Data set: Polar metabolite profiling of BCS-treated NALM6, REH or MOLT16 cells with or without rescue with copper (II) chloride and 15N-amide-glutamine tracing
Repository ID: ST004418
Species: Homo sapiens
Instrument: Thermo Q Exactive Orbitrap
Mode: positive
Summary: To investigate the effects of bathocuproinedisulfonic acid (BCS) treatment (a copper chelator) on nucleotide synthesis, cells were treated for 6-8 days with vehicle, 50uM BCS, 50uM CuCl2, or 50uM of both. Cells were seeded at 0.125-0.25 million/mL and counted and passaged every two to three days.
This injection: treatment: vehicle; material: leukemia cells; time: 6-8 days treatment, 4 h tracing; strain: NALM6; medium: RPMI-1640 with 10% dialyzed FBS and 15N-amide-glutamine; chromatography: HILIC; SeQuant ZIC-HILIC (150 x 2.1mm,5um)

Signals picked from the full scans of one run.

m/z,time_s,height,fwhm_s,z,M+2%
269.037,685,1.7e5,12,-,-
529.989,685,1.5e5,10,-,-
362.118,685,1.5e5,15,-,-
489.084,685,1.2e5,25,-,-
377.165,685,1.1e5,28,-,-
289.054,685,1.1e5,18,-,-
370.096,685,1.0e5,60,-,-
184.082,685,9.5e4,22,-,-
380.166,685,8.6e4,193,-,-
211.034,685,8.5e4,21,-,-
290.268,685,8.4e4,37,-,-
414.949,685,6.7e4,24,-,-
72.044,685,6.6e4,212,-,-
359.069,685,6.2e4,9,-,-
342.042,685,6.2e4,22,-,-
317.047,685,6.1e4,36,-,-
209.003,685,6.0e4,7,-,-
320.107,685,5.9e4,9,-,-
449.336,685,5.4e4,22,-,-
228.195,686,5.0e5,416,1,-
246.984,686,4.6e5,36,-,-
391.043,686,3.0e5,15,-,-
305.096,686,2.2e5,13,-,-
348.068,686,1.9e5,43,-,-
243.073,686,1.2e5,18,-,-
243.049,686,8.6e4,15,-,-
469.000,686,7.9e4,27,-,-
168.029,686,7.6e4,39,-,-
392.968,686,6.7e4,21,-,-
409.107,686,6.1e4,36,-,-
350.155,686,5.8e4,7,-,-
164.144,686,5.8e4,81,-,-
365.067,688,4.0e5,15,-,-
360.112,688,3.4e5,13,-,-
307.065,688,2.0e5,13,-,-
350.061,688,1.7e5,24,-,-
221.077,688,1.6e5,45,-,-
327.078,688,1.5e5,12,-,-
441.065,688,1.3e5,39,-,-
446.034,688,9.9e4,27,-,-
395.998,688,9.9e4,12,-,-
408.006,688,9.4e4,42,-,-
172.061,688,9.3e4,18,-,-
205.082,688,9.2e4,13,-,-
421.334,688,7.9e4,268,-,-
388.085,688,6.8e4,48,-,-
178.159,688,6.3e4,239,-,-
118.079,689,2.2e5,54,-,-
484.276,689,2.0e5,16,1,-
381.041,689,1.1e5,13,-,-
441.078,689,1.0e5,31,-,-
297.038,689,6.5e4,13,-,-
144.982,691,2.2e5,397,-,-
316.065,691,1.4e5,37,-,-
262.055,691,1.4e5,7,-,-
470.113,691,1.2e5,21,-,-
251.068,691,7.1e4,45,-,-
123.100,691,7.1e4,234,-,-
438.984,691,5.4e4,13,-,-
299.037,691,5.3e4,18,-,-
209.049,692,1.4e5,46,-,-
475.068,692,9.6e4,19,-,-
268.966,692,9.2e4,28,-,-
362.069,692,8.6e4,48,-,-
163.072,692,6.9e4,36,-,-
446.020,692,6.2e4,25,-,-
123.081,692,5.8e4,136,-,-
208.982,694,2.3e5,16,-,-
351.102,694,2.1e5,34,-,-
140.995,694,1.9e5,16,-,-
329.044,694,1.7e5,45,-,-
462.992,694,1.7e5,30,-,-
290.145,694,1.1e5,12,-,-
301.052,694,1.0e5,16,-,-
340.026,694,7.9e4,28,-,-
243.644,694,6.1e4,12,-,-
451.118,694,5.9e4,21,-,-
264.976,694,5.7e4,27,-,-
334.076,695,5.0e5,27,1,-
207.061,695,4.6e5,45,-,-
187.000,695,4.0e5,15,-,-
645.128,695,2.0e5,15,1,-
194.118,695,1.1e5,486,-,-
270.102,695,9.1e4,245,-,-
147.092,695,8.4e4,282,-,-
234.076,695,8.2e4,51,-,-
513.120,695,8.2e4,37,-,-
468.016,695,7.2e4,15,-,-
518.075,695,7.2e4,36,-,-
236.124,695,6.2e4,16,-,-
162.998,695,5.7e4,18,-,-
124.039,695,5.4e4,101,-,-
246.000,697,6.8e5,39,-,-
189.051,697,6.6e5,39,-,-
252.992,697,5.5e5,25,-,-
330.028,697,2.6e5,27,-,-
191.038,697,2.4e5,40,-,-
226.075,697,2.1e5,40,-,-
406.018,697,9.3e4,19,-,-
329.032,697,7.1e4,24,-,-
424.087,697,5.9e4,13,-,-
482.996,698,1.8e5,22,-,-
196.983,698,1.0e5,25,-,-
412.960,698,8.4e4,21,-,-
303.031,698,7.2e4,21,-,-
461.015,698,6.2e4,19,-,-
519.103,698,6.1e4,16,-,-
507.091,698,5.7e4,15,-,-
512.047,698,5.3e4,10,-,-
334.983,700,1.6e5,25,-,-
146.981,700,8.5e4,410,-,-
261.036,700,7.6e4,15,-,-
415.008,700,6.4e4,298,-,-
395.108,700,5.8e4,9,-,-
425.083,701,1.5e5,22,-,-
343.083,701,1.1e5,12,-,-
313.064,701,6.2e4,7,-,-
312.114,701,5.5e4,170,-,-
474.084,703,2.0e5,18,-,-
340.078,703,1.7e5,10,-,-
469.129,703,1.7e5,19,-,-
312.018,703,7.6e4,43,-,-
175.144,703,5.8e4,16,-,-
334.000,703,5.8e4,15,-,-
377.081,704,3.1e5,15,1,-
292.065,704,1.3e5,43,-,-
361.086,704,1.3e5,18,-,-
333.042,704,1.2e5,19,-,-
231.030,704,9.0e4,39,-,-
422.092,704,8.2e4,45,-,-
162.040,706,2.5e5,63,-,-
449.033,706,1.4e5,12,-,-
452.102,706,9.5e4,51,-,-
274.066,706,9.4e4,12,-,-
386.079,706,9.0e4,13,-,-
485.012,706,8.3e4,18,-,-
747.099,706,6.7e4,27,-,-
427.098,706,6.3e4,21,-,-
113.023,706,5.7e4,13,-,-
184.082,706,5.7e4,22,-,-
275.050,706,5.2e4,7,-,-
269.099,707,4.7e5,258,-,-
319.076,707,3.4e5,20,-,-
216.050,707,3.2e5,15,-,-
336.091,707,2.0e5,22,-,-
238.038,707,1.8e5,12,-,-
444.078,707,1.7e5,10,-,-
268.065,707,1.6e5,15,-,-
410.072,707,1.6e5,54,-,-
742.002,707,1.5e5,15,-,-
434.091,707,1.1e5,25,-,-
598.000,707,1.0e5,21,-,-
354.101,707,9.4e4,27,-,-
467.022,707,8.9e4,12,-,-
358.981,707,7.5e4,21,-,-
291.031,707,7.3e4,15,-,-
406.096,707,6.5e4,76,-,-
761.985,707,6.2e4,10,-,-
246.060,707,5.4e4,9,-,-
409.107,707,5.3e4,7,-,-
260.039,709,3.5e5,13,-,-
255.008,709,2.6e5,23,-,-
136.112,709,1.2e5,324,-,-
740.008,709,1.2e5,15,1,-
448.050,709,1.1e5,12,-,-
472.129,709,8.8e4,20,-,-
261.021,709,7.4e4,13,-,-
414.977,709,7.1e4,15,-,-
635.138,709,7.0e4,7,-,-
344.107,709,6.6e4,12,-,-
290.268,709,6.0e4,250,-,-
409.075,709,5.5e4,6,-,-
613.155,710,5.3e5,15,1,10
211.019,710,3.4e5,21,-,-
347.070,710,3.4e5,25,-,-
477.084,710,2.3e5,18,-,-
419.080,710,2.1e5,19,-,-
445.039,710,1.8e5,13,-,-
487.028,710,1.6e5,18,-,-
446.093,710,1.4e5,9,-,-
266.026,710,1.4e5,13,-,-
451.049,710,1.4e5,10,-,-
332.044,710,1.3e5,15,-,-
226.034,710,1.2e5,12,-,-
383.091,710,1.2e5,36,-,-
467.007,710,1.0e5,6,-,-
443.094,710,9.9e4,15,-,-
410.091,710,8.3e4,25,-,-
387.063,710,7.5e4,42,-,-
470.031,710,6.9e4,18,-,-
320.107,710,6.5e4,16,-,-
380.081,710,5.7e4,36,-,-
233.026,712,5.9e5,12,-,-
174.998,712,4.9e5,23,-,-
338.070,712,3.0e5,18,-,-
360.052,712,2.8e5,15,-,-
359.057,712,2.4e5,41,-,-
336.999,712,2.3e5,15,-,-
193.009,712,2.1e5,21,-,-
129.018,712,1.9e5,54,-,-
